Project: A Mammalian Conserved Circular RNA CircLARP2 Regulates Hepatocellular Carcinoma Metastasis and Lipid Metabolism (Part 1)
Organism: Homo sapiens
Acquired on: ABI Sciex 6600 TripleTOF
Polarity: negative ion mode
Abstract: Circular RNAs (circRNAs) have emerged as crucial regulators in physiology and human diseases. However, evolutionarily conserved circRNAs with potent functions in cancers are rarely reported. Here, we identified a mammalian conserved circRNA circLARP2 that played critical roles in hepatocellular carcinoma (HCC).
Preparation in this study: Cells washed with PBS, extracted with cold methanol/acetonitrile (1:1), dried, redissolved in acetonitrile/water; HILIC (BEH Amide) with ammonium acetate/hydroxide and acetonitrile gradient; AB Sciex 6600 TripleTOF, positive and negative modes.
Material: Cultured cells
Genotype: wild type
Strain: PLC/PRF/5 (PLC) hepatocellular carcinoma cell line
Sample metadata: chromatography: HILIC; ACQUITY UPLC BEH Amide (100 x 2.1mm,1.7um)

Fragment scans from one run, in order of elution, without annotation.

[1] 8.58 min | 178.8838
5-25% | 59.014 80.913 96.965
above 60% of base peak | 78.958

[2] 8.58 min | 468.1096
above 60% of base peak | 96.974 306.063

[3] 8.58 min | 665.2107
25-60% | 263.070 304.056 323.081 482.937 483.926 502.156
above 60% of base peak | 179.049 261.128 318.872

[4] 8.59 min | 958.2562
5-25% | 96.974 198.915 280.034 485.139 775.821 809.229 816.191 827.260 827.284 860.151 907.767 908.199
25-60% | 78.955 96.964 574.770 899.282 953.284
above 60% of base peak | 216.925

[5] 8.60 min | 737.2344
below 5% | 413.126
5-25% | 161.042 221.069 383.121 467.144 596.184 596.699 647.202 665.203 678.236 737.229
25-60% | 179.055 263.072 323.093 341.111 485.144 677.706
above 60% of base peak | 677.205

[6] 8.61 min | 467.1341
25-60% | 89.029 119.036 128.038 160.006 254.075 272.080
above 60% of base peak | 125.025 125.032 179.053 304.060

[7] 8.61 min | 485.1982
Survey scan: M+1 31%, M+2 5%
5-25% | 59.015 96.972 101.024 119.044 131.030 143.082 161.035 168.039 171.035 198.903 211.087 254.071 263.090 274.083 424.968
25-60% | 89.029 179.051
above 60% of base peak | 221.065

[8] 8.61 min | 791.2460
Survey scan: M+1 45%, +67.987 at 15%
5-25% | 89.025 168.042 179.047 306.056 323.025 323.090 323.108 383.110 425.063 467.123 485.169 485.203 608.010 628.131
25-60% | 125.024 485.144 791.234
above 60% of base peak | 647.195

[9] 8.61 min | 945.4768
below 5% | 174.946 323.106 396.842 467.141 522.329 561.903 647.170 647.209 744.960 744.983 762.912 762.951 813.407 813.435 826.015 910.016 927.238
above 60% of base peak | 945.486

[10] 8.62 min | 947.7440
5-25% | 78.955 176.935 198.919 216.921 259.020 281.032 379.998 848.246 888.239 897.190 897.249 897.712
25-60% | 194.950 856.216 897.227 947.735
above 60% of base peak | 96.968 280.032

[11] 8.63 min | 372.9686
below 5% | 43.000 67.020 78.957 85.026 96.970 112.042 129.016 199.003 199.947
5-25% | 59.015 155.004 198.953
above 60% of base peak | 111.010

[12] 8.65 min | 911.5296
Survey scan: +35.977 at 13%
below 5% | 280.034 425.134 447.060 485.176 565.032 668.153 729.043 769.728 769.763 770.223 782.497 814.097 851.186 851.223 851.273 908.661 908.691
above 60% of base peak | 911.527
